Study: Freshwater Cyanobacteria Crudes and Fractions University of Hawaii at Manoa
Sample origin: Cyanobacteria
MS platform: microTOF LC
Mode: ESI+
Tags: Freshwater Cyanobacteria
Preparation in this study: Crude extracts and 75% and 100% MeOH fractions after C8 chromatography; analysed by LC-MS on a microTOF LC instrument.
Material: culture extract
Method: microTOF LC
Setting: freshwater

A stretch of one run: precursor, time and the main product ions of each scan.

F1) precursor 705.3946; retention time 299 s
283.149, 999 / 207.094, 338 / 177.085, 274 / 284.152, 139 / 359.196, 92 /
360.192, 69 / 253.139, 68 / 645.003, 51 / 497.199, 49 / 501.030, 49 /
407.709, 48 / 561.934, 46 / 285.157, 45 / 254.121, 43 / 303.095, 43 /
669.072, 43 / 422.146, 42 / 600.830, 42 / 699.840, 42 / 702.788, 42

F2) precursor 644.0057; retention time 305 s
644.007, 999 / 306.881, 181 / 343.832, 151 / 340.119, 143 / 480.792, 136 /
485.739, 132 / 504.289, 132 / 528.199, 132 / 236.112, 128 / 348.139, 128 /
354.882, 128 / 392.852, 128 / 555.410, 128 / 609.125, 124 / 620.243, 124 /
626.697, 124 / 641.368, 124 / 642.373, 124 / 183.097, 121 / 541.141, 121 /
603.067, 121 / 637.354, 121 / 641.607, 121 / 326.146, 117 / 479.200, 117 /
514.229, 117 / 323.114, 109 / 382.124, 106 / 468.239, 106 / 607.741, 102 /
612.093, 102 / 234.987, 98 / 428.840, 98 / 472.193, 98 / 526.779, 98 /
577.728, 98

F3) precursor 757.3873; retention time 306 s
757.388, 999 / 755.001, 256 / 591.631, 238 / 631.349, 238 / 383.196, 231 /
472.844, 231 / 406.166, 225 / 541.690, 225 / 554.779, 225 / 510.362, 219 /
337.140, 213 / 359.068, 213 / 422.816, 213 / 545.747, 213 / 724.625, 213 /
542.729, 207 / 596.339, 201 / 605.182, 201 / 753.443, 201 / 517.196, 195 /
521.933, 195 / 549.073, 189 / 630.581, 183 / 382.124, 177 / 431.366, 177 /
598.083, 177 / 303.107, 171 / 313.042, 171 / 461.188, 171 / 483.003, 171 /
558.388, 171 / 688.821, 171 / 363.175, 165 / 478.126, 165 / 660.427, 165 /
735.355, 165

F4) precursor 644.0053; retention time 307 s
644.004, 999 / 463.781, 110 / 473.496, 110 / 552.409, 107 / 640.222, 107 /
583.935, 102 / 610.289, 102 / 261.060, 99 / 525.420, 99 / 628.246, 99 /
637.928, 99 / 233.943, 96 / 430.030, 96 / 450.986, 96 / 457.787, 96 /
558.253, 96 / 461.763, 93 / 564.248, 93 / 455.118, 90 / 530.047, 90 /
552.949, 90 / 588.705, 90 / 243.048, 87 / 314.272, 87 / 347.150, 87 /
507.070, 87 / 340.848, 84 / 370.905, 84 / 516.399, 84 / 640.383, 84 /
534.253, 81 / 568.572, 81 / 405.653, 78 / 418.945, 78 / 332.253, 75 /
408.121, 75

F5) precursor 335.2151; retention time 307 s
335.214, 999 / 294.912, 318 / 249.873, 171 / 303.147, 171 / 290.891, 163 /
243.914, 155 / 303.269, 155 / 295.921, 151 / 182.968, 147 / 197.087, 139 /
263.879, 139 / 224.934, 135 / 276.893, 135 / 308.894, 122 / 255.161, 114 /
304.162, 114 / 332.207, 114 / 262.990, 110 / 312.937, 110 / 222.047, 106 /
237.083, 106 / 286.095, 106 / 232.142, 102 / 245.030, 102 / 270.003, 102 /
257.069, 98 / 313.928, 98 / 270.192, 94 / 314.922, 94 / 292.808, 90 /
201.047, 86 / 205.187, 86 / 271.199, 86 / 294.053, 86 / 333.230, 82 /
203.910, 77

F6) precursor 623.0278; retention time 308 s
623.026, 999 / 540.001, 818 / 455.976, 315 / 477.989, 311 / 331.951, 295 /
558.014, 260 / 413.973, 220 / 475.989, 213 / 351.958, 211 / 415.965, 188 /
393.963, 153 / 541.007, 133 / 287.944, 122 / 267.942, 121 / 391.976, 105 /
433.981, 102 / 289.943, 101 / 329.959, 90 / 373.966, 87 / 476.995, 83 /
254.918, 81 / 229.918, 80 / 269.944, 79 / 290.928, 74 / 191.963, 73 /
311.949, 69 / 349.952, 68 / 394.963, 68 / 411.978, 68 / 185.948, 67 /
309.955, 67 / 416.951, 65 / 265.944, 63 / 274.927, 61 / 225.930, 56 /
248.919, 56

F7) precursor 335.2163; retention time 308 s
335.216, 999 / 294.917, 644 / 276.911, 512 / 260.904, 325 / 290.889, 325 /
272.892, 313 / 312.937, 283 / 250.186, 277 / 331.220, 235 / 333.200, 235 /
227.860, 205 / 282.869, 205 / 197.902, 199 / 237.063, 199 / 275.890, 193 /
324.020, 193 / 287.109, 180 / 214.868, 175 / 264.087, 175 / 325.226, 175 /
254.866, 169 / 241.114, 162 / 258.897, 162 / 267.120, 162 / 301.898, 162 /
165.021, 156 / 266.912, 150 / 167.058, 144 / 297.935, 138 / 310.903, 132 /
316.207, 132 / 250.872, 126 / 289.154, 126 / 292.971, 126 / 304.195, 126 /
255.059, 120

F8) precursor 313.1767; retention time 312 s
313.175, 999 / 268.905, 270 / 206.879, 264 / 211.934, 243 / 262.886, 236 /
252.890, 229 / 254.933, 222 / 259.897, 222 / 246.880, 215 / 283.899, 215 /
247.872, 208 / 231.046, 201 / 255.090, 194 / 230.929, 187 / 256.048, 187 /
270.119, 187 / 244.871, 173 / 257.222, 173 / 172.943, 166 / 228.977, 166 /
251.094, 166 / 260.134, 166 / 304.932, 160 / 294.913, 153 / 264.957, 146 /
258.902, 139 / 295.180, 139 / 212.910, 125 / 190.898, 118 / 234.958, 111 /
265.279, 111 / 269.909, 111 / 306.892, 104 / 163.844, 90 / 248.937, 76 /
265.757, 62

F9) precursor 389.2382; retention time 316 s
258.185, 999 / 389.240, 922 / 343.234, 606 / 259.190, 295 / 202.121, 273 /
347.229, 256 / 246.182, 243 / 284.194, 239 / 274.896, 226 / 301.220, 188 /
348.235, 179 / 283.856, 162 / 257.171, 149 / 299.897, 149 / 308.899, 145 /
300.869, 141 / 333.183, 137 / 350.854, 137 / 240.017, 132 / 276.823, 132 /
312.185, 132 / 273.102, 124 / 274.146, 124 / 303.229, 124 / 285.200, 120 /
350.149, 120 / 208.966, 115 / 237.004, 115 / 243.864, 115 / 351.176, 111 /
373.919, 111 / 247.180, 102 / 251.078, 102 / 349.232, 102 / 291.163, 98 /
327.235, 98

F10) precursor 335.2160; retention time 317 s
294.917, 999 / 333.198, 689 / 258.898, 462 / 335.216, 416 / 296.913, 409 /
244.881, 363 / 312.920, 310 / 269.920, 288 / 276.904, 280 / 272.060, 272 /
290.098, 272 / 262.907, 257 / 278.863, 250 / 246.870, 242 / 261.916, 242 /
275.912, 242 / 257.908, 235 / 264.957, 235 / 254.866, 227 / 268.936, 204 /
293.020, 204 / 330.941, 204 / 212.966, 197 / 201.044, 189 / 245.100, 189 /
272.176, 189 / 282.880, 189 / 314.917, 182 / 307.149, 174 / 331.150, 174 /
292.895, 166 / 196.103, 159 / 234.938, 159 / 259.055, 159 / 302.042, 159 /
313.922, 159

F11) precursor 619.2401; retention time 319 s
619.242, 999 / 539.999, 512 / 477.981, 210 / 300.990, 183 / 558.010, 177 /
337.204, 152 / 282.977, 146 / 415.967, 130 / 475.993, 121 / 357.009, 117 /
264.961, 100 / 319.198, 98 / 455.983, 87 / 393.964, 81 / 393.221, 78 /
329.957, 74 / 601.223, 72 / 338.207, 69 / 289.933, 61 / 309.953, 57 /
201.005, 56 / 413.979, 56 / 352.942, 55 / 373.958, 51 / 240.967, 50 /
373.143, 49 / 246.961, 42 / 290.924, 42 / 346.165, 42 / 228.949, 40 /
351.952, 40 / 182.997, 39 / 283.979, 39 / 301.980, 39 / 501.373, 39 /
269.939, 38

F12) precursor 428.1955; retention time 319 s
347.166, 999 / 428.192, 519 / 347.673, 407 / 156.033, 235 / 275.149, 226 /
263.055, 208 / 293.053, 193 / 219.044, 152 / 331.207, 129 / 311.062, 102 /
294.051, 96 / 351.687, 96 / 279.907, 93 / 237.063, 91 / 322.370, 89 /
221.051, 85 / 270.989, 85 / 312.095, 81 / 356.693, 81 / 360.120, 81 /
377.849, 81 / 231.046, 79 / 383.695, 77 / 227.025, 75 / 266.137, 75 /
317.320, 75 / 240.056, 73 / 313.990, 73 / 315.868, 71 / 335.211, 71 /
351.379, 71 / 354.865, 71 / 396.131, 71 / 337.819, 69 / 349.156, 69 /
401.069, 66
